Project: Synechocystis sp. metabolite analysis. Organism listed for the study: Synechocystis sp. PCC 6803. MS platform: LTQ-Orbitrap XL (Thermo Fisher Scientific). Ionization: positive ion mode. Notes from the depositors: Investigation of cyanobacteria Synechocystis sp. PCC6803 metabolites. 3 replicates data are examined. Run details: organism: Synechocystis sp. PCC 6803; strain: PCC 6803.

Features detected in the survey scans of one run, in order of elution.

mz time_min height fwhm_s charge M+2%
329.065 23.85 4.4e4 24 - -
858.931 23.85 4.3e4 20 - -
307.709 23.85 3.8e4 20 - -
306.849 23.85 3.6e4 13 - -
538.127 23.85 3.6e4 13 - -
307.574 23.88 2.3e5 14 2 -
307.107 23.88 1.7e5 18 - -
307.053 23.88 1.5e5 22 - -
409.139 23.88 1.1e5 15 - -
1531.388 23.88 8.8e4 14 2 -
637.080 23.88 8.5e4 20 2 -
339.060 23.88 7.8e4 18 - -
947.695 23.88 7.7e4 18 - -
817.210 23.88 7.4e4 11 3 -
307.144 23.88 7.3e4 20 - -
307.022 23.88 7.2e4 18 - -
1237.803 23.88 6.9e4 14 - -
267.078 23.88 6.1e4 15 - -
1154.100 23.88 5.0e4 20 - -
722.247 23.88 4.9e4 22 - -
879.951 23.88 4.8e4 13 - -
1164.005 23.88 4.4e4 16 - -
1274.801 23.88 4.0e4 13 - -
485.095 23.88 3.6e4 9 - -
307.062 23.91 2.1e5 20 2 -
334.544 23.91 1.9e5 29 - -
947.196 23.91 1.4e5 18 - -
1250.790 23.91 1.1e5 11 2 -
307.042 23.91 1.1e5 20 - -
307.125 23.91 9.5e4 22 - -
307.041 23.91 8.8e4 20 - -
651.106 23.91 7.2e4 27 - -
1153.766 23.91 7.0e4 18 - -
1423.068 23.91 6.7e4 18 - -
938.209 23.91 6.7e4 16 2 -
613.114 23.91 6.4e4 13 - -
333.045 23.91 6.3e4 18 - -
1279.230 23.91 6.2e4 22 - -
1038.581 23.91 5.5e4 9 - -
278.563 23.91 5.2e4 29 - -
948.714 23.91 5.2e4 22 3 -
541.948 23.91 5.0e4 25 - -
742.201 23.91 4.7e4 15 - -
953.209 23.91 4.1e4 20 - -
249.063 23.94 2.0e5 39 - -
335.041 23.94 1.1e5 20 - -
565.162 23.94 8.4e4 180 - -
613.209 23.94 6.9e4 22 - -
874.444 23.94 6.1e4 50 - -
955.705 23.94 5.7e4 15 2 -
845.933 23.94 4.9e4 146 2 -
1893.097 23.94 3.7e4 20 - -
787.271 23.97 1.9e5 9 - -
637.137 23.97 1.6e5 28 - -
1269.275 23.97 1.4e5 24 - -
638.638 23.97 1.3e5 18 - -
1127.482 23.97 7.2e4 28 1 -
484.094 23.97 7.0e4 22 - -
1291.257 23.97 4.5e4 15 - -
1138.975 23.97 3.6e4 27 - -
918.227 23.97 3.4e4 15 - -
665.597 24.01 1.6e5 17 2 -
217.707 24.01 1.0e5 32 - -
176.116 24.01 9.4e4 18 - -
1298.250 24.01 8.1e4 17 - -
191.103 24.01 8.1e4 16 - -
809.253 24.01 5.9e4 11 - -
380.042 24.01 4.6e4 117 - -
810.372 24.01 4.5e4 20 - -
665.092 24.01 4.4e4 20 - -
261.131 24.01 4.0e4 189 - -
266.106 24.01 3.5e4 36 - -
1103.703 24.04 1.7e5 667 - -
260.053 24.04 1.3e5 21 - -
175.122 24.04 9.3e4 15 - -
275.084 24.04 7.8e4 21 - -
359.017 24.04 7.4e4 32 - -
175.123 24.04 6.8e4 17 - -
810.446 24.04 6.1e4 42 - -
810.885 24.04 6.0e4 24 - -
235.185 24.04 4.9e4 18 - -
599.168 24.04 4.8e4 99 - -
1276.269 24.07 1.8e5 15 1 -
197.101 24.07 1.3e5 13 - -
175.115 24.07 8.6e4 15 - -
639.140 24.07 6.9e4 24 - -
298.087 24.07 6.6e4 23 - -
444.067 24.07 5.5e4 13 - -
838.228 24.07 4.5e4 11 - -
970.193 24.07 4.4e4 23 2 -
307.053 24.07 4.1e4 12 - -
333.035 24.07 3.7e4 22 - -
972.175 24.07 3.6e4 13 - -
701.087 24.07 3.5e4 16 - -
633.125 24.10 6.1e4 24 - -
718.036 24.10 5.4e4 30 - -
689.061 24.10 3.4e4 16 - -
542.068 24.13 6.9e4 26 - -
360.023 24.13 5.2e4 32 - -
617.178 24.13 4.2e4 59 - -
359.521 24.16 2.4e5 28 - -
351.535 24.16 9.3e4 14 - -
602.187 24.16 8.8e4 73 - -
160.573 24.16 5.8e4 19 - -
1327.226 24.16 4.3e4 17 - -
494.155 24.16 3.7e4 26 - -
343.546 24.16 3.5e4 14 - -
382.020 24.16 3.4e4 30 - -
708.080 24.19 8.7e4 27 - -
1141.970 24.19 6.5e4 18 2 -
776.068 24.19 3.4e4 15 - -
342.127 24.23 1.6e5 17 1 -
187.536 24.23 7.3e4 15 - -
160.573 24.23 6.1e4 10 - -
161.075 24.23 4.3e4 17 - -
932.297 24.23 4.0e4 18 - -
983.254 24.23 3.9e4 14 - -
364.109 24.23 3.9e4 15 - -
262.140 24.28 1.4e5 21 - -
307.077 24.28 1.4e5 19 - -
169.554 24.28 7.2e4 19 - -
338.101 24.28 3.8e4 18 - -
605.155 24.32 9.6e4 58 - -
247.581 24.32 7.9e4 31 - -
810.223 24.32 7.6e4 19 1 -
160.579 24.32 4.7e4 22 - -
890.939 24.32 3.9e4 19 - -
199.063 24.32 3.8e4 19 - -
635.227 24.32 3.4e4 16 - -
335.594 24.36 1.2e5 20 2 -
191.077 24.36 7.5e4 19 - -
1127.690 24.36 5.7e4 360 - -
759.265 24.36 5.0e4 19 - -
810.870 24.36 3.6e4 30 - -
585.178 24.41 9.7e4 87 - -
227.068 24.45 6.7e4 22 - -
810.950 24.45 5.2e4 118 - -
883.969 24.45 3.7e4 11 - -
247.037 24.45 3.5e4 22 - -
177.061 24.45 3.3e4 22 - -
364.597 24.50 4.3e4 28 - -
267.132 24.55 1.4e5 20 2 -
420.041 24.55 5.0e4 39 2 -
194.118 24.55 4.8e4 89 - -
391.284 24.59 1.3e5 786 - -
541.615 24.59 1.0e5 374 - -
306.066 24.59 6.8e4 30 - -
357.115 24.59 3.9e4 16 - -
296.062 24.59 3.8e4 26 - -
609.128 24.64 1.2e5 26 1 -
810.377 24.64 5.3e4 55 - -
786.164 24.68 6.0e4 73 - -
1115.053 24.68 4.9e4 51 - -
811.272 24.68 4.1e4 89 - -
1105.452 24.78 1.3e5 19 1 13
231.613 24.78 1.0e5 19 - -
235.185 24.78 6.2e4 46 - -
235.175 24.78 5.9e4 41 - -
833.399 24.78 5.5e4 141 - -
322.061 24.78 5.3e4 25 - -
810.879 24.78 4.7e4 36 - -
411.704 24.78 3.4e4 19 - -
235.192 24.84 3.4e4 41 - -
628.256 24.95 3.9e4 19 - -
350.599 25.00 7.6e4 19 2 -
1109.662 25.00 6.4e4 380 - -
832.397 25.05 1.3e5 258 - -
257.162 25.05 5.2e4 109 - -
570.827 25.05 4.3e4 319 - -
1362.264 25.11 4.2e4 159 - -
589.963 25.16 1.0e5 97 1 -
226.951 25.21 1.1e5 163 - -
173.078 25.21 9.7e4 99 - -
172.153 25.21 7.2e4 648 - -
554.078 25.21 5.4e4 64 - -
838.926 25.21 4.1e4 227 - -
1110.666 25.21 4.0e4 342 - -
810.378 25.21 3.7e4 64 - -
235.169 25.21 3.4e4 69 - -
1126.687 25.26 2.5e5 386 - -
242.562 25.26 5.0e4 23 - -
235.174 25.26 4.5e4 52 - -
405.009 25.32 2.0e5 116 - -
581.016 25.32 4.3e4 93 - -
216.614 25.43 6.1e4 26 - -
829.282 25.48 2.2e5 29 1 11
589.044 25.48 1.2e5 113 - -
559.034 25.48 9.4e4 93 - -
442.104 25.48 9.2e4 29 2 -
544.055 25.48 9.1e4 29 - -
611.026 25.48 5.9e4 103 - -
554.011 25.48 4.5e4 26 - -
566.037 25.48 3.8e4 29 - -
810.886 25.48 3.4e4 26 - -
851.264 25.54 1.9e5 29 1 11
277.509 25.54 1.6e5 33 - -
846.309 25.54 9.9e4 26 1 -
609.128 25.54 8.8e4 26 1 -
1059.957 25.54 6.6e4 29 2 -
584.089 25.54 5.9e4 97 - -
346.041 25.54 4.7e4 29 - -
309.131 25.54 4.6e4 661 - -
1114.552 25.54 3.8e4 297 - -
566.194 25.59 2.1e5 19 1 -
376.146 25.59 8.4e4 19 - -
615.404 25.59 6.4e4 719 - -
306.065 25.59 4.9e4 33 2 -
413.164 25.65 7.1e4 16 - -
218.186 25.65 6.1e4 29 - -
298.022 25.65 3.6e4 29 - -
200.176 25.70 6.8e4 32 - -
810.383 25.70 4.8e4 80 - -
223.054 25.70 4.6e4 16 - -
619.974 25.75 1.7e5 129 1 -
181.095 25.75 8.7e4 29 - -
377.920 25.75 4.9e4 110 - -
231.121 25.81 1.1e5 22 2 -
170.096 25.86 8.8e4 391 - -
551.351 25.86 7.8e4 287 2 -
591.020 25.86 3.7e4 100 - -
372.941 25.86 3.6e4 113 - -
345.078 25.91 6.3e4 48 - -
173.043 25.97 1.5e5 42 2 -
186.160 25.97 3.4e4 35 - -
235.168 26.02 3.4e4 19 - -
365.302 26.07 7.4e4 55 - -
620.982 26.07 3.3e4 84 - -
1091.436 26.07 3.3e4 19 1 57
1231.818 26.18 7.8e4 48 1 29
1361.762 26.18 6.2e4 311 - -
553.261 26.23 1.7e5 396 - -
415.448 26.29 1.1e5 346 - -
810.880 26.29 4.9e4 116 2 -
582.189 26.29 3.6e4 61 - -
1080.552 26.45 9.0e4 339 - -
152.584 26.50 4.8e4 26 - -
235.176 26.61 6.7e4 26 - -
810.452 26.61 5.7e4 58 - -
378.045 26.61 4.9e4 10 - -
378.043 26.61 4.9e4 71 - -
829.390 26.61 3.7e4 23 - -
1360.760 26.67 5.2e4 128 - -
955.314 26.72 3.5e4 26 - -
832.898 26.83 1.2e5 282 - -
204.171 26.83 9.2e4 35 - -
1120.729 26.83 7.2e4 205 - -
810.378 26.83 6.5e4 125 2 -
175.163 26.83 5.2e4 42 - -
376.028 26.83 3.6e4 29 - -
405.173 26.88 1.3e5 19 1 -
235.175 26.88 9.5e4 19 - -
235.185 26.88 8.6e4 23 - -
609.260 26.88 3.8e4 39 - -
378.024 26.88 3.5e4 68 - -
609.301 26.88 3.4e4 107 - -
1080.218 26.93 5.7e4 164 - -
1008.362 26.99 6.0e4 29 1 -
266.232 26.99 3.4e4 215 - -
991.335 27.04 1.6e5 26 1 14
523.131 27.04 1.1e5 26 2 -
1013.317 27.04 1.0e5 29 1 -
973.324 27.04 3.3e4 52 - -
193.077 27.20 4.5e4 26 - -
235.169 27.20 3.5e4 45 - -
829.892 27.20 3.5e4 54 - -
810.441 27.26 6.7e4 272 2 -
201.074 27.36 2.6e5 22 2 -
200.575 27.36 1.4e5 29 2 -
332.169 27.36 7.2e4 22 2 -
299.094 27.36 5.5e4 26 - -
247.045 27.36 4.2e4 22 - -
1115.555 27.36 3.8e4 22 - -
220.589 27.36 3.7e4 29 - -
201.077 27.36 3.6e4 26 - -
421.126 27.42 9.0e4 22 - -
320.079 27.42 8.1e4 26 - -
235.175 27.42 6.9e4 26 - -
200.071 27.42 6.9e4 19 - -
499.069 27.42 6.0e4 26 1 -
200.079 27.42 5.5e4 29 - -
207.159 27.42 5.4e4 327 - -
200.080 27.42 4.8e4 26 - -
489.114 27.42 4.7e4 22 - -
298.089 27.42 4.1e4 22 - -
298.103 27.42 3.5e4 26 - -
1247.552 27.52 4.0e4 29 2 -
235.176 27.79 6.9e4 25 - -
249.206 27.84 1.0e5 400 - -
415.699 27.89 5.1e4 280 - -
1269.263 28.00 5.4e4 42 - -
1268.662 28.00 3.4e4 77 - -
1269.464 28.05 5.3e4 38 - -
1269.063 28.21 5.1e4 55 - -
282.221 28.21 4.9e4 663 - -
1117.367 28.21 3.3e4 54 - -
304.894 28.26 6.1e4 128 - -
874.946 28.26 5.0e4 26 - -
1268.862 28.26 4.9e4 32 1 -
322.648 28.26 3.6e4 23 - -
843.454 28.26 3.5e4 147 - -
534.936 28.37 3.5e4 55 - -
609.257 28.37 3.3e4 113 - -
1170.415 28.43 4.0e4 26 1 -
418.938 28.43 3.6e4 32 - -
173.078 28.48 7.7e4 219 - -
810.380 28.48 5.8e4 52 - -
604.157 28.53 1.4e5 32 2 -
1153.388 28.53 8.8e4 29 1 15
1175.370 28.53 4.9e4 32 1 -
238.084 28.53 3.3e4 26 - -
816.985 28.64 3.4e4 129 1 -
156.150 28.69 7.7e4 116 - -
535.270 28.69 3.5e4 52 - -
316.751 28.75 3.6e4 36 - -
1098.470 28.80 4.6e4 20 2 -
1052.354 28.91 4.5e4 23 1 -
814.988 28.91 3.5e4 113 - -
526.680 29.02 3.8e4 26 2 -
1155.492 29.02 3.6e4 20 2 -
236.939 29.19 8.0e4 209 - -
558.248 29.35 5.7e4 129 - -
378.046 29.35 4.1e4 74 - -
286.090 29.40 5.1e4 26 2 -
184.961 29.45 4.3e4 214 - -
871.368 29.45 3.4e4 154 - -
306.747 29.51 1.4e5 91 - -
306.658 29.56 5.7e4 25 - -
290.075 29.62 6.0e4 154 - -
253.139 29.62 4.5e4 25 - -
443.187 29.67 1.6e5 25 1 -
176.972 29.67 8.3e4 175 - -
182.981 29.67 7.6e4 38 - -
217.998 29.67 5.4e4 131 - -
685.183 29.77 1.9e5 22 2 -
1315.441 29.77 5.6e4 25 1 -
359.509 29.82 8.8e4 43 2 -
235.175 29.82 6.2e4 41 - -
350.174 29.87 1.2e5 25 2 -
435.167 29.87 4.3e4 265 - -
236.907 29.87 3.8e4 200 - -
547.171 30.03 1.7e5 48 - -
235.186 30.03 7.2e4 153 - -
204.967 30.13 1.4e5 262 - -
860.377 30.13 9.7e4 119 - -
1091.329 30.13 6.9e4 45 1 17
168.919 30.13 6.3e4 159 - -
810.943 30.13 4.2e4 18 - -
227.983 30.18 1.2e5 265 - -
235.175 30.18 7.7e4 50 - -
547.672 30.23 4.6e4 51 - -
418.943 30.23 4.5e4 18 - -
239.935 30.23 4.5e4 135 - -
419.943 30.28 9.5e4 68 - -
418.692 30.28 5.7e4 36 - -
443.131 30.28 4.5e4 44 - -
174.953 30.33 1.1e5 118 - -
572.130 30.33 3.8e4 38 - -
193.930 30.38 7.4e4 131 - -
234.957 30.38 7.0e4 126 - -
182.977 30.43 8.8e4 12 - -
314.850 30.43 7.7e4 68 - -
421.889 30.43 4.9e4 52 - -
355.876 30.43 4.8e4 81 - -
235.169 30.43 3.6e4 59 - -
757.205 30.43 3.6e4 31 - -
861.380 30.47 4.0e4 34 - -
609.260 30.47 3.5e4 102 - -
361.002 30.47 3.5e4 20 - -
600.087 30.52 8.9e4 37 2 -
154.006 30.52 5.2e4 31 - -
152.995 30.52 4.6e4 34 - -
400.393 30.52 4.4e4 28 3 -
335.165 30.52 4.3e4 97 2 -
263.058 30.52 3.6e4 25 - -
154.064 30.52 3.6e4 25 - -
167.944 30.52 3.3e4 28 - -
182.980 30.57 2.4e5 8 - -
302.916 30.57 2.3e5 19 - -
305.899 30.57 2.2e5 22 - -
407.820 30.57 2.1e5 16 - -
837.374 30.57 1.8e5 109 2 -
433.819 30.57 1.5e5 16 - -
162.472 30.57 1.3e5 22 - -
261.889 30.57 1.2e5 19 - -
264.132 30.57 1.0e5 40 - -
182.978 30.57 9.2e4 36 - -
188.978 30.57 8.0e4 14 - -
249.939 30.57 7.3e4 34 - -
163.991 30.57 7.2e4 31 - -
359.818 30.57 7.1e4 19 - -
329.915 30.57 6.8e4 19 - -
302.896 30.57 4.6e4 40 - -
291.885 30.57 4.6e4 14 - -
577.313 30.57 4.3e4 77 2 -
1155.615 30.57 4.3e4 65 1 -
182.969 30.57 4.2e4 19 - -
183.001 30.57 4.1e4 31 - -
464.722 30.57 4.1e4 14 - -
362.802 30.57 3.8e4 14 - -
277.860 30.57 3.7e4 19 - -
